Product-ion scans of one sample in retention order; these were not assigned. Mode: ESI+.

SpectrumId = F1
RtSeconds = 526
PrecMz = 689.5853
Peak,M/Z,I
1,97.0662,1562
2,101.0736,1288
3,135.1166,1852
4,159.1121,1175
5,184.0732,9999
6,185.0787,1337
7,190.9151,1368
8,209.9260,1014
9,269.2100,1031
10,287.2574,741
11,290.8379,1047
12,299.0551,1643
13,302.8394,1175
14,317.2155,789
15,319.2229,1127
16,319.2548,886
17,326.2681,886
18,350.2711,998
19,369.3473,2866
20,385.3529,982
21,385.3710,998
22,386.3457,709
23,458.4612,870
24,519.2747,1240
25,526.7155,998
26,531.1438,934
27,546.4593,1160
28,612.4763,870
29,649.5012,612
30,672.4807,918
31,673.5399,1224
32,685.5500,1047
33,686.1241,757
34,686.5556,1771
35,687.5663,9081
36,687.6198,1288

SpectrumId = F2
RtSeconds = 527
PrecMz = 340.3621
Peak,M/Z,I
1,185.1496,998
2,255.2577,1271
3,289.2930,711
4,298.1964,938
5,303.1362,272
6,306.1355,499
7,340.3610,9999

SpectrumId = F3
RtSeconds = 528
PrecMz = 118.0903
Peak,M/Z,I
1,117.9560,2810
2,118.0869,9999
3,118.1215,1830

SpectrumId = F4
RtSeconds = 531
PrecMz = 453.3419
Peak,M/Z,I
1,121.1057,3078
2,187.0378,9999
3,213.1840,2250
4,237.1256,2748
5,262.8287,3211
6,273.9562,2780
7,284.8067,2152
8,307.0874,2019
9,335.1492,1953
10,388.7950,2118

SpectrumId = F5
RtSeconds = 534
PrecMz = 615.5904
Peak,M/Z,I
1,168.0286,8780
2,177.8229,3780
3,206.1982,7194
4,230.1986,7194
5,239.2259,4756
6,282.2762,9753
7,296.9186,2438
8,313.8872,7561
9,353.8854,5243
10,371.1729,6342
11,411.2509,9999
12,416.2444,5732
13,448.8982,6099
14,453.3584,8900
15,501.2934,3904
16,557.1534,8414
17,596.4379,6948
18,599.0676,3049
19,612.5328,4390
20,613.4666,8660
21,613.5364,7807

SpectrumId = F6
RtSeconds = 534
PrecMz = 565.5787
Peak,M/Z,I
1,162.1345,1405
2,181.0860,3071
3,195.0674,1071
4,216.0060,1666
5,267.2690,1023
6,273.1028,2047
7,274.7201,904
8,279.2797,2285
9,281.3005,1285
10,282.2871,9999
11,283.2915,2214
12,293.1523,1452
13,293.1769,1523
14,308.2894,1643
15,310.3088,3332
16,311.3268,1618
17,327.3460,1643
18,391.2315,1142
19,396.2102,1666
20,397.1451,809
21,420.3205,952
22,486.4077,857
23,519.1674,1523
24,525.1137,928
25,563.2888,1285
26,563.4045,2309
27,563.4533,2951

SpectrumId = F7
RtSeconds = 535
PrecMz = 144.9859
Peak,M/Z,I
1,103.9560,1477
2,104.0455,704
3,121.9678,9999
4,131.9642,2424

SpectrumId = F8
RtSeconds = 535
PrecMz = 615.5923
Peak,M/Z,I
1,123.0426,4893
2,173.9873,6379
3,184.8938,6454
4,190.0505,4396
5,213.9888,4962
6,245.1200,9999
7,253.1410,6027
8,257.0831,4538
9,264.2725,5034
10,268.8262,5034
11,275.1241,5248
12,281.1378,5531
13,286.9962,2057
14,305.1162,4610
15,330.0696,1277
16,333.6820,4396
17,335.7421,1064
18,357.0627,3828
19,357.0878,5248
20,391.1561,6096
21,445.0356,3617
22,450.8718,4893
23,499.1596,5603
24,512.8307,1064
25,560.5117,3475
26,568.4427,7730
27,580.9503,3475
28,613.3210,2410

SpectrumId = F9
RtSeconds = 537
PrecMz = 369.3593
Peak,M/Z,I
1,97.1053,2378
2,109.0993,1642
3,119.0901,1863
4,147.1155,1617
5,161.1318,1078
6,173.1373,1446
7,198.9919,1225
8,202.1845,417
9,203.1792,1838
10,215.1747,1814
11,224.8864,1396
12,237.9726,1936
13,245.2351,1299
14,247.1320,1323
15,253.0995,1568
16,259.2411,1054
17,299.0705,2353
18,299.1642,1520
19,300.0656,1495
20,313.2973,1642
21,355.0731,1299
22,367.3239,1960
23,367.3481,1274
24,367.3771,1396
25,369.3573,9999

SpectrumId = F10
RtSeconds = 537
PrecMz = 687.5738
Peak,M/Z,I
1,119.0841,1867
2,123.1151,1731
3,147.1213,2252
4,161.1315,2856
5,165.0589,2115
6,184.0697,3598
7,192.9137,1428
8,219.2121,2666
9,257.2321,1621
10,272.1144,1621
11,316.0768,1731
12,319.2178,3571
13,319.3448,2995
14,320.2392,1236
15,341.3114,1593
16,358.0721,1263
17,360.8182,1922
18,369.3584,5000
19,384.2820,1922
20,385.3509,1593
21,457.3013,2746
22,458.2383,2362
23,461.3676,1428
24,495.7825,1786
25,518.3172,1318
26,521.3082,1593
27,523.3668,3159
28,555.9670,1676
29,593.1899,1676
30,610.4701,1483
31,627.5423,1126
32,641.6285,1373
33,684.5364,1593
34,684.5742,1703
35,685.5435,1401
36,687.5707,9999

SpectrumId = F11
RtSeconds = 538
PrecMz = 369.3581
Peak,M/Z,I
1,100.1125,5203
2,109.1066,6022
3,136.1180,3507
4,147.0666,6492
5,149.0329,2572
6,159.1154,4385
7,160.9192,3333
8,161.1483,5026
9,164.9249,5086
10,199.1394,5554
11,202.1681,3507
12,233.2295,2981
13,233.8563,2922
14,235.2424,3507
15,247.2447,4385
16,250.9746,3390
17,309.2419,3684
18,324.8067,4034
19,333.2116,3450
20,355.0703,4502
21,367.3347,9999

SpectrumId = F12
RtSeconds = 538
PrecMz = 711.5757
Peak,M/Z,I
1,215.1859,690
2,216.1776,2734
3,264.0494,1575
4,279.2265,1243
5,283.1204,2320
6,284.8194,1243
7,304.1571,1684
8,325.2155,2761
9,341.2171,3923
10,343.2267,9945
11,344.2255,2707
12,344.2785,2403
13,365.0776,2292
14,369.1778,1795
15,369.3626,1850
16,375.8133,2044
17,403.9048,1824
18,413.8837,2956
19,427.2586,2016
20,448.3887,1520
21,531.0005,2817
22,541.1613,1546
23,653.4724,2044
24,655.5313,414
25,708.1663,1767
26,709.5463,5995
27,711.5679,9999

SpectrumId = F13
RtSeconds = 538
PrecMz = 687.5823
Peak,M/Z,I
1,95.0851,3784
2,122.0955,4555
3,178.1011,3282
4,184.0784,5444
5,190.9008,3282
6,191.0740,3128
7,192.0029,1120
8,207.1323,2008
9,208.9069,3051
10,238.9035,1853
11,243.2134,2162
12,271.9292,2086
13,284.8105,2741
14,285.1333,3051
15,285.2526,2240
16,301.2090,2278
17,303.2221,4517
18,319.2198,6063
19,320.2328,1583
20,327.1282,3436
21,331.9127,3204
22,369.3453,9999
23,370.3570,2781
24,418.2990,2741
25,436.0220,2240
26,459.7832,2278
27,464.1966,1853
28,469.9799,1892
29,503.3688,1853
30,515.0473,2086
31,516.2721,1428
32,518.2498,3166
33,649.5159,2819
34,685.4080,3590
35,685.5424,1275
36,685.5687,1159

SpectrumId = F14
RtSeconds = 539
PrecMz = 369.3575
Peak,M/Z,I
1,93.0761,2788
2,121.1011,4838
3,134.1072,2595
4,135.1166,3012
5,151.1510,2275
6,159.1180,1571
7,168.0337,2147
8,169.0551,1315
9,175.1469,2372
10,179.1823,3332
11,229.1858,2756
12,234.1071,3557
13,235.1352,1987
14,240.9681,1315
15,242.8396,2435
16,243.2061,2307
17,259.2293,2340
18,284.8208,2051
19,299.0467,961
20,336.1186,2340
21,360.3575,545
22,364.0046,577
23,367.1930,3012
24,367.3384,3044
25,369.3572,9999

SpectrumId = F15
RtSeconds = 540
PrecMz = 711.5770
Peak,M/Z,I
1,128.1534,2136
2,183.1767,1860
3,184.0794,1784
4,211.0892,603
5,237.0989,1407
6,253.8846,1608
7,264.1569,2061
8,298.1342,2663
9,325.2145,1809
10,343.2240,9999
11,344.1386,427
12,344.2199,1809
13,363.2993,1634
14,378.9842,2362
15,383.3288,2589
16,409.3748,1357
17,427.1996,1835
18,447.2314,1231
19,462.9348,1659
20,465.9147,804
21,475.2970,1608
22,478.2144,1407
23,528.4707,1583
24,541.3873,1030
25,545.3661,1885
26,569.3496,1634
27,607.3881,1357
28,611.2740,1407
29,633.5354,980
30,678.4931,1106
31,681.1115,452
32,708.1675,879
33,709.1262,1206
34,709.1985,1257
35,709.5526,3720
36,709.8545,1885

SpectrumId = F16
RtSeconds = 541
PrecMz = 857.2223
Peak,M/Z,I
1,101.0718,324
2,139.0387,339
3,192.0602,289
4,192.9029,389
5,209.0334,269
6,282.0585,444
7,285.0049,548
8,299.0679,429
9,301.0615,573
10,305.9836,369
11,343.0184,459
12,356.0643,778
13,357.0623,1775
14,357.1959,464
15,358.0565,727
16,361.0155,354
17,373.1057,807
18,391.1188,299
19,432.0848,319
20,443.2603,414
21,446.1211,414
22,448.1181,349
23,523.3693,404
24,559.5439,309
25,578.9668,299
26,617.5234,359
27,650.5269,309
28,687.5042,359
29,687.5645,503
30,703.5429,319
31,843.3209,289
32,854.2444,354
33,854.6022,304
34,854.6508,329
35,855.1333,653
36,855.2060,9999

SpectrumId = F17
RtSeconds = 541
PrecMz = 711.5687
Peak,M/Z,I
1,158.0783,1007
2,163.0807,887
3,187.1452,587
4,211.0431,767
5,253.8933,839
6,333.2804,839
7,341.2106,635
8,343.2286,3620
9,344.2343,695
10,345.2287,707
11,368.3594,959
12,369.3475,659
13,370.2630,336
14,370.3586,564
15,376.8404,276
16,383.1781,731
17,383.3249,828
18,407.9499,156
19,415.1945,815
20,431.0387,480
21,438.8556,564
22,493.2698,456
23,497.3968,935
24,619.3694,792
25,638.6550,288
26,645.2949,551
27,666.5596,648
28,685.5538,492
29,689.3851,587
30,691.5372,648
31,708.1392,528
32,709.4683,684
33,709.5538,2890
34,709.6766,767
35,711.5647,9999

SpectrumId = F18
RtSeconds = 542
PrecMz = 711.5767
Peak,M/Z,I
1,132.1054,854
2,161.1303,674
3,183.1802,722
4,190.8917,998
5,211.0891,1011
6,247.1592,770
7,256.1181,903
8,257.2271,998
9,282.2848,301
10,296.9495,710
11,324.1367,626
12,329.2527,614
13,341.1809,939
14,341.2115,939
15,342.0188,746
16,343.2266,2624
17,346.1358,818
18,348.2922,818
19,369.3537,1191
20,375.1833,421
21,381.9134,746
22,383.3377,1263
23,427.1697,565
24,467.3810,626
25,528.4559,782
26,534.5276,626
27,546.6436,650
28,645.2667,590
29,652.4908,373
30,657.5516,325
31,696.5688,878
32,709.1826,650
33,709.4865,998
34,709.5420,2780
35,711.5677,9999

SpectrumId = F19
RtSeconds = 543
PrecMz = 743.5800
Peak,M/Z,I
1,140.9049,1711
2,169.0512,1336
3,178.0591,2165
4,184.0637,1978
5,191.0755,2406
6,235.0883,1443
7,284.8169,1177
8,325.1712,1550
9,333.2138,2513
10,359.2164,2568
11,360.2551,1792
12,373.1988,4572
13,373.2349,1336
14,374.1921,3235
15,375.2184,5587
16,377.2218,3397
17,385.3394,2272
18,408.2994,2192
19,447.3591,1471
20,449.4005,1471
21,497.3628,1310
22,551.0662,2568
23,565.3923,1657
24,574.4273,2140
25,577.3641,1631
26,603.4183,1925
27,604.5265,1925
28,604.9994,1578
29,614.6445,2807
30,687.5712,1871
31,723.5775,1390
32,740.5037,1443
33,740.7216,1578
34,741.3638,1177
35,741.5401,9999
36,741.6189,1899

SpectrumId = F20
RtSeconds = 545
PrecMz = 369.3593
Peak,M/Z,I
1,95.0848,5000
2,105.0697,6174
3,111.1251,8832
4,125.1408,4531
5,131.0844,4377
6,173.9969,4611
7,203.0561,9920
8,203.1850,4845
9,208.1284,2656
10,217.2008,7971
11,257.2304,6249
12,269.1116,5000
13,324.9833,6174
14,351.2223,4845
15,355.0651,5158
16,367.2659,5706
17,367.3425,9999

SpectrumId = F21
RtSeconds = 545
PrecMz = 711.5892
Peak,M/Z,I
1,172.0049,1660
2,179.0925,1085
3,193.1924,1426
4,325.2094,617
5,341.1563,234
6,341.2136,2000
7,342.2129,1192
8,342.2873,532
9,343.2266,5128
10,344.2398,1213
11,369.3506,1128
12,370.3596,936
13,383.3476,1469
14,467.3203,1149
15,495.0161,893
16,535.5476,383
17,541.1670,915
18,541.4280,1596
19,542.0036,1660
20,613.3710,1341
21,629.4921,404
22,653.5858,1043
23,664.4552,723
24,667.4952,1213
25,674.5887,1021
26,678.5558,1192
27,709.4047,681
28,709.5530,9999

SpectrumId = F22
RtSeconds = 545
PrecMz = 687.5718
Peak,M/Z,I
1,124.0958,2250
2,135.1156,1424
3,147.1171,1474
4,161.1278,2524
5,175.1449,2025
6,184.8944,1675
7,190.9061,1975
8,203.1780,1650
9,259.2421,1225
10,301.2038,2275
11,302.2248,1500
12,309.1622,1200
13,319.2215,8251
14,321.2483,2800
15,325.1677,1300
16,327.1343,1700
17,334.1858,1975
18,352.1276,1625
19,354.9243,1324
20,369.3570,6650
21,370.3548,1525
22,389.7624,1775
23,412.2839,2175
24,427.7811,1150
25,477.8241,1225
26,515.2111,1600
27,518.2739,1300
28,563.4369,1250
29,617.5953,2175
30,630.3478,1800
31,683.5369,1525
32,684.6080,1949
33,685.4324,2325
34,685.5470,3174
35,685.5932,1700
36,687.5628,9999

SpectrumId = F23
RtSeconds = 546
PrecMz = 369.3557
Peak,M/Z,I
1,129.0557,1737
2,131.0572,1800
3,135.1197,1927
4,147.1198,3198
5,153.0000,1334
6,159.1222,2076
7,175.0399,1653
8,182.8732,1886
9,195.9732,1186
10,217.1348,1462
11,217.9009,593
12,240.9557,551
13,284.9729,1334
14,350.3716,1462
15,367.1931,2140
16,367.3341,2013
17,369.3580,9999

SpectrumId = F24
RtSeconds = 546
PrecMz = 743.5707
Peak,M/Z,I
1,82.9488,1845
2,170.1104,1793
3,173.9907,1351
4,178.0551,1507
5,216.0006,1871
6,229.1076,1533
7,246.2274,2987
8,310.1498,1377
9,333.2099,1533
10,367.3228,2155
11,369.3398,1299
12,371.3573,1507
13,373.1882,1169
14,375.2144,9999
15,376.2317,1377
16,377.2347,1455
17,381.1979,1923
18,383.3446,1585
19,421.2627,1507
20,492.2119,1221
21,505.1053,2233
22,527.4531,1559
23,554.4499,2181
24,554.9180,1585
25,575.5194,1325
26,589.5143,2649
27,618.3594,1325
28,647.5062,2103
29,687.5685,2155
30,703.5803,1351
31,704.0015,1999
32,722.6118,1767
33,724.0723,1195
34,741.4252,3325
35,741.5478,4909
36,741.7162,1637

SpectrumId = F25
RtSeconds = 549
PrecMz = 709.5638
Peak,M/Z,I
1,101.0682,1986
2,145.0997,1490
3,184.0759,2245
4,200.1128,799
5,233.1131,1577
6,243.0117,1188
7,251.8977,1403
8,252.8891,1727
9,282.1136,1360
10,311.8893,1403
11,325.2240,1447
12,341.2107,9999
13,342.2073,1814
14,343.2175,4210
15,344.0742,1252
16,367.2140,885
17,369.3598,4880
18,370.3467,3326
19,370.3788,1856
20,437.1577,1490
21,440.9491,1079
22,443.1804,1166
23,445.3464,1145
24,499.2587,1014
25,500.3621,864
26,520.2635,1058
27,551.3267,1468
28,579.9694,1555
29,592.4937,1014
30,606.4413,1036
31,639.3787,1123
32,651.4889,1684
33,706.5958,1555
34,707.1394,1511
35,707.4276,1166
36,707.5956,1014

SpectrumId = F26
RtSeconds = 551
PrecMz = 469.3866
Peak,M/Z,I
1,98.0702,7852
2,125.0266,2149
3,147.1147,6034
4,154.0849,5620
5,190.9047,9999
6,197.1481,5372
7,205.0781,6116
8,234.8452,3306
9,237.1160,6612
10,295.8921,3883
11,297.1372,8922
12,301.0415,5538
13,323.1514,6197
14,339.1477,4461
15,351.2354,5620
16,426.0105,4546
17,452.1998,7937

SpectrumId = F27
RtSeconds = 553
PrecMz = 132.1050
Peak,M/Z,I
1,86.0966,7646
2,100.0095,1935
3,109.0827,536
4,132.1038,9999

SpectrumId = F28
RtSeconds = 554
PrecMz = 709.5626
Peak,M/Z,I
1,159.1134,4874
2,178.9940,3026
3,238.0755,3826
4,259.0688,3740
5,264.1939,3698
6,271.1413,2900
7,277.8923,2983
8,322.2452,3572
9,336.2673,3235
10,338.2286,2774
11,341.2110,9999
12,342.2057,2983
13,342.2209,4370
14,343.2250,3109
15,349.2381,3026
16,369.3625,3194
17,370.3553,2774
18,375.1915,2857
19,381.8955,3068
20,383.3103,2016
21,383.3366,2437
22,411.3060,2394
23,439.3248,3529
24,451.2719,3194
25,485.0599,3235
26,503.3738,2522
27,538.2608,4370
28,587.4408,3826
29,625.7539,1976
30,645.4747,2311
31,669.4518,2437
32,669.4889,2563
33,675.2008,2394
34,707.1616,3781
35,707.4468,3152
36,707.5314,3572

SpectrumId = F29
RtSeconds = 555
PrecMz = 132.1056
Peak,M/Z,I
1,86.0980,7773
2,132.1022,9999

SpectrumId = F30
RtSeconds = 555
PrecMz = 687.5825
Peak,M/Z,I
1,148.1278,1339
2,184.0732,1915
3,187.1410,1423
4,188.1301,1186
5,201.1174,1017
6,247.2378,1034
7,251.0290,1067
8,255.2107,1136
9,257.2279,1203
10,259.1632,1763
11,259.2451,1356
12,285.8150,1373
13,291.1588,1203
14,313.1487,1102
15,317.1716,1847
16,317.2114,1915
17,319.2236,2169
18,337.9142,1203
19,355.0641,1034
20,358.8198,1406
21,369.3497,7065
22,370.3595,4694
23,374.0999,1084
24,384.3251,1017
25,459.4128,1084
26,497.2787,1440
27,522.3948,1373
28,522.6459,1186
29,574.3946,1203
30,603.5831,1169
31,622.6036,1627
32,631.3936,1119
33,646.5416,1356
34,685.1740,1678
35,685.5267,2491
36,687.5792,9999

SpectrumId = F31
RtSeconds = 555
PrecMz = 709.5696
Peak,M/Z,I
1,109.1070,2398
2,191.9080,3170
3,203.0515,2682
4,221.1188,4062
5,238.0836,1991
6,247.0532,3900
7,287.1761,3861
8,304.3307,3251
9,313.2932,3008
10,320.2393,2154
11,341.2088,9999
12,342.2241,5525
13,343.2150,6950
14,369.3452,3900
15,370.3648,2600
16,383.1423,2031
17,393.2176,1950
18,400.2167,1747
19,435.0479,3657
20,535.7772,1991
21,540.7581,2073
22,544.3204,2519
23,551.3304,1950
24,609.5612,2803
25,643.4478,3738
26,645.2381,2763
27,656.5647,2195
28,671.6276,2641
29,691.5452,3617
30,705.5788,2641
31,705.6901,2519
32,706.1401,2966
33,706.6104,3900
34,707.1638,3332
35,707.5367,3008
36,707.5969,4471

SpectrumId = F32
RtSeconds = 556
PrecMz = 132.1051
Peak,M/Z,I
1,86.0975,4626
2,86.1426,512
3,86.2958,725
4,108.5182,682
5,132.1029,9999

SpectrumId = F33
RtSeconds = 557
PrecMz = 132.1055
Peak,M/Z,I
1,86.0994,7328
2,86.1195,572
3,132.1041,9999

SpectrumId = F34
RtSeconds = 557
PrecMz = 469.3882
Peak,M/Z,I
1,101.0735,9151
2,141.1045,7235
3,151.8048,2021
4,172.9766,1489
5,215.9950,5531
6,217.0800,8083
7,385.1605,5319
8,423.3490,6171
9,451.2875,6703
10,455.2225,9999
11,467.3417,7019

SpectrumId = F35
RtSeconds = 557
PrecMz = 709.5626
Peak,M/Z,I
1,147.1140,997
2,249.1176,1267
3,253.0964,1267
4,261.1089,878
5,274.1094,844
6,300.0602,946
7,301.1863,929
8,327.0841,1081
9,337.2352,997
10,341.2064,9999
11,342.2073,1250
12,369.2747,794
13,369.3698,1199
14,372.3627,1031
15,375.0968,1453
16,395.2352,1891
17,439.1985,2635
18,447.3266,1216
19,470.3618,744
20,475.2789,1300
21,487.3730,844
22,495.1593,844
23,509.2971,1756
24,553.3346,963
25,574.2560,744
26,576.5334,676
27,577.3493,979
28,579.4039,1216
29,638.3315,895
30,642.5062,1352
31,655.3877,1115
32,659.5386,1385
33,705.5684,946
34,706.5865,1081
35,707.3711,693
36,707.5305,844

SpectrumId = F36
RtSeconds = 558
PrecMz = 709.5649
Peak,M/Z,I
1,170.0891,807
2,255.1239,989
3,300.0932,1157
4,319.2277,746
5,325.2193,792
6,328.0832,1141
7,340.2016,1035
8,341.2103,3728
9,342.2154,2024
10,344.2299,731
11,365.3183,654
12,369.3600,639
13,369.3874,974
14,383.1634,959
15,388.0109,822
16,388.1192,533
17,438.3242,715
18,449.3097,1522
19,450.2302,944
20,471.1537,1066
21,551.3224,731
22,591.4975,715
23,607.3964,700
24,608.3931,867
25,646.6102,882
26,652.2853,776
27,661.6245,1050
28,663.4526,1506
29,683.5953,807
30,705.5730,563
31,706.4734,731
32,707.1925,533
33,707.3597,882
34,707.4872,837
35,707.5641,2252
36,709.5549,9999

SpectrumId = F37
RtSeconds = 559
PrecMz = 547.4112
Peak,M/Z,I
1,113.1350,1046
2,114.1393,655
3,166.0225,589
4,193.0124,5693
5,193.2381,152
6,197.0330,338
7,211.0144,358
8,239.1194,589
9,252.2683,351
10,288.0970,636
11,298.3463,371
12,305.1390,9999
13,305.2653,252
14,306.1427,5073
15,306.1736,417
16,323.1544,2502
17,324.1553,947
18,326.1877,218
19,326.3267,172
20,434.9696,477
21,435.2724,980
22,438.9065,603
23,489.3553,530
24,504.4330,642
25,527.4102,298
26,531.2729,285
27,545.0378,271
28,545.2435,166
29,545.3389,543

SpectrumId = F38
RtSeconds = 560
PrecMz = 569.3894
Peak,M/Z,I
1,162.9215,1365
2,171.0839,1053
3,285.7973,362
4,440.3464,691
5,457.2741,1875
6,459.2538,904
7,493.2506,1184
8,532.2534,871
9,550.2567,674
10,566.3878,641
11,566.5944,970
12,567.5598,970
13,569.3929,9999

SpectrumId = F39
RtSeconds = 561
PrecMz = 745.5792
Peak,M/Z,I
1,131.0681,908
2,132.1113,973
3,135.1157,1304
4,175.1163,1172
5,228.1375,842
6,326.9615,660
7,369.3530,594
8,375.2139,3796
9,376.2095,1304
10,377.1895,825
11,377.2285,5810
12,406.1621,940
13,523.4147,908
14,525.3890,247
15,604.4489,627
16,685.5969,1122
17,691.5186,973
18,731.2694,676
19,731.6631,825
20,741.5455,1188
21,742.5707,1567
22,743.5665,4719
23,745.5760,9999

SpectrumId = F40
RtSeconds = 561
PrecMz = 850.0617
Peak,M/Z,I
1,168.0581,1301
2,173.9844,1104
3,221.9591,771
4,239.0978,771
5,274.1649,847
6,283.1954,1135
7,295.1465,1271
8,317.9373,771
9,331.9437,862
10,340.9155,1604
11,353.1180,892
12,359.9571,1361
13,369.3426,1452
14,371.0959,953
15,391.9234,1256
16,447.1269,1135
17,540.4747,847
18,552.3896,1422
19,563.4137,953
20,563.9421,787
21,636.9824,1225
22,675.9702,1618
23,679.4777,832
24,685.5617,1074
25,789.9794,847
26,794.7484,817
27,796.5734,817
28,807.9976,9999
29,808.9561,1225
30,808.9973,1982
31,809.9807,1225
32,814.0274,802
33,834.5859,1119
34,848.2970,1180
35,848.5493,1498
36,850.0635,3540

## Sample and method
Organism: Homo sapiens
Instrument: maXis
Study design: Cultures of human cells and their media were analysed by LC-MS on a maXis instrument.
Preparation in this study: Extraction followed a lab SOP for saliva extraction; LC-MS/MS on a maXis instrument.
Method: maXis
Material: cell culture
Data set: Human cell cultures
